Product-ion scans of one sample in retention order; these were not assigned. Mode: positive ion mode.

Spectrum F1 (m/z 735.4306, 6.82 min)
735.4273 100
733.4189 2
537.3007 3
536.2948 5
535.2896 6
442.2111 3
441.2072 11
333.2465 2
317.2106 3
184.0695 5
147.1199 2

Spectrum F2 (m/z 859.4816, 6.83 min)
859.4811 100
857.4662 15
347.2202 4
335.2585 3
184.0731 17

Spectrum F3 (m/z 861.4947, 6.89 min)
861.4946 80
859.4832 100
858.4648 11
857.4630 8
551.2789 5
535.2857 6
335.2502 3
184.0719 11

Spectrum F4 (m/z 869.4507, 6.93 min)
869.4509 100
867.4705 3
866.5196 2
865.5171 3
707.4008 2
681.3444 4
591.2226 2
335.2551 2
198.1513 2
184.0738 6

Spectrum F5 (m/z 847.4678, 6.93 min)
845.5108 16
844.4823 8
843.4772 8
828.5396 9
826.5169 4
506.3513 10
505.3525 27
337.2629 4
336.2613 21
335.2568 45
313.2697 4
262.2247 6
261.2233 9
246.1381 6
245.1370 42
228.1367 4
227.1269 31
189.1094 7
185.0717 4
184.0727 100
171.1030 6

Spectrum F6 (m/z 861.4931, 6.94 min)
861.4968 98
859.4777 100
858.4705 24
857.4592 16
551.2840 7
536.3055 3
535.2835 8
335.2610 6
184.0728 15

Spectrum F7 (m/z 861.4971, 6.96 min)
861.4968 98
859.4744 100
858.4683 67
857.4661 27
552.2855 5
551.2798 9
547.2567 4
535.2844 9
335.2583 4
184.0734 21

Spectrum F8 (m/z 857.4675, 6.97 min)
857.4654 100
855.4472 13
551.2766 5
547.2495 9
335.2573 8
275.2003 4
273.1806 5
184.0738 17
133.1013 6

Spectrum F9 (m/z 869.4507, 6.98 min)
869.4521 100
867.4303 2
866.5140 2
707.4020 2
682.3458 2
681.3414 3
592.2241 2
591.2271 8
335.2569 3
313.2796 2
184.0745 4

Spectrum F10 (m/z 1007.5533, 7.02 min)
1007.5539 100
1005.5407 9
1004.5401 2
518.3239 3
335.2576 3

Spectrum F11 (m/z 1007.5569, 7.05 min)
1007.5532 100
1005.5418 12
1004.5211 2
336.2632 2
335.2579 4
259.2104 2

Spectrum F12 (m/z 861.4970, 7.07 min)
861.4960 100
859.4807 34
858.4666 12
857.4547 2
567.2744 2
551.2775 4
535.2823 3
519.3657 3
335.2619 4
259.1574 6
184.0733 7

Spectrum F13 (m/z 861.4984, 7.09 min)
861.4971 100
859.4819 25
858.4739 13
857.4667 5
551.2805 5
535.2876 3
335.2565 4
259.1550 3
184.0729 11

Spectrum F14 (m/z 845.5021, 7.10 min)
845.4995 76
843.4848 100
551.2879 5
550.2645 4
535.2832 13
313.2752 6
273.1801 5
185.0801 8
184.0723 93

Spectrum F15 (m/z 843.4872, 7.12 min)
843.4881 100
841.4606 4
840.4654 3
549.2617 6
535.2795 11
335.2604 4
271.1650 4
269.1747 4
229.1436 4
184.0726 58

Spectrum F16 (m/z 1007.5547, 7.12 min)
1007.5569 100
1005.5414 39
1004.6033 4
1003.5753 5
607.4343 8
333.2462 5
259.2062 6
184.0713 10

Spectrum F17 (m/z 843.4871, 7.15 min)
843.4882 100
841.4581 3
825.4881 2
549.2646 3
536.2994 2
535.2855 6
313.2765 4
185.0793 2
184.0731 27

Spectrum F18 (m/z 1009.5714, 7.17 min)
1009.5703 100
1007.5549 56
1006.5454 17
1005.5419 13
682.3516 4
335.2585 4

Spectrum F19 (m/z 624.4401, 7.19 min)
622.0286 100
558.0181 4
540.0068 12
477.9868 4

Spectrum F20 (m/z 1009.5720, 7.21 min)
1009.5684 100
1007.5551 80
1007.4460 3
1006.5407 14
1005.5402 16
681.3471 5

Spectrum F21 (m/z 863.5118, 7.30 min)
863.5128 100
861.4924 62
860.4852 41
859.4779 19
604.4680 4
603.4651 6
585.2812 7
518.3943 9
517.3919 8
500.3793 4
367.2097 4
336.2675 6
335.2603 8
313.2690 5
184.0727 14
165.1289 5

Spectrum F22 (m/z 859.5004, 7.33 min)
857.4655 100
856.4617 9
855.4667 5
632.4303 8
631.4403 12
563.2517 6
551.2850 7
536.2917 7
535.2901 9
519.4032 8
518.3937 41
517.3882 86
500.3858 10
499.3764 18
443.3574 6
425.3414 7
336.2613 18
335.2564 60
334.2441 7
333.2408 11
261.2202 7
259.2067 11
255.1971 6
239.1652 15
199.1387 6
184.0739 27
165.1242 6
147.1174 14
121.0998 10
109.1016 10

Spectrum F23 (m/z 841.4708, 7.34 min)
841.4726 100
839.4970 3
838.4865 2
547.2529 6
535.2835 7
336.2660 3
335.2588 14
329.1747 4
291.1907 2
289.1856 2
273.1876 3
261.2185 4
184.0721 24

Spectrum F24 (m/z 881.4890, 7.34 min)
881.4865 100
879.5064 8
879.4535 8
878.5038 8
877.5188 9
603.4578 4
603.2535 5
335.2576 4
314.2760 5
313.2746 12
184.0717 6
119.0867 4

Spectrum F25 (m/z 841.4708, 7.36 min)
841.4709 100
839.4653 2
551.2708 3
548.2514 2
547.2481 6
536.2882 3
535.2870 10
365.2331 3
335.2585 12
329.1695 3
313.2746 3
291.1913 2
289.1805 2
267.1591 3
229.1380 3
184.0717 13

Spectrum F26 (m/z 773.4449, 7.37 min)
773.4434 100
771.5031 9
771.3551 5
610.4551 14
609.4509 42
591.4485 6
535.2891 7
517.4068 5
480.2237 5
479.2276 7
184.0738 9

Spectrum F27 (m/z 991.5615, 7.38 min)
991.5610 100
989.5398 3
988.5408 3
987.5754 2
697.3515 5
336.2665 2
335.2589 3
313.2661 3
184.0700 4

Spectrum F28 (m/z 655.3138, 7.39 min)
655.3138 100
628.2839 2
627.2898 2
596.2951 11
595.3520 1
595.2925 16
535.2734 1
481.3535 5
189.1127 1

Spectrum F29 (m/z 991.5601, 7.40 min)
991.5612 100
989.5239 2
988.5771 2
698.3539 2
697.3354 4
335.2615 3

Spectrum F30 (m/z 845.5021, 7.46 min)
845.5024 100
843.4932 18
842.4808 7
841.4813 3
536.3020 3
535.2856 4
519.3182 3
349.2365 3
313.2727 4
291.1873 3
184.0709 25

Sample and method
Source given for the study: food metagenome
Instrument: maXis
Material: food and beverage
Extract: ethanol
Method: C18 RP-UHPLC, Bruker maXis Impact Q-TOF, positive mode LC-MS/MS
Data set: Global Foodomics dataset 3500
Repository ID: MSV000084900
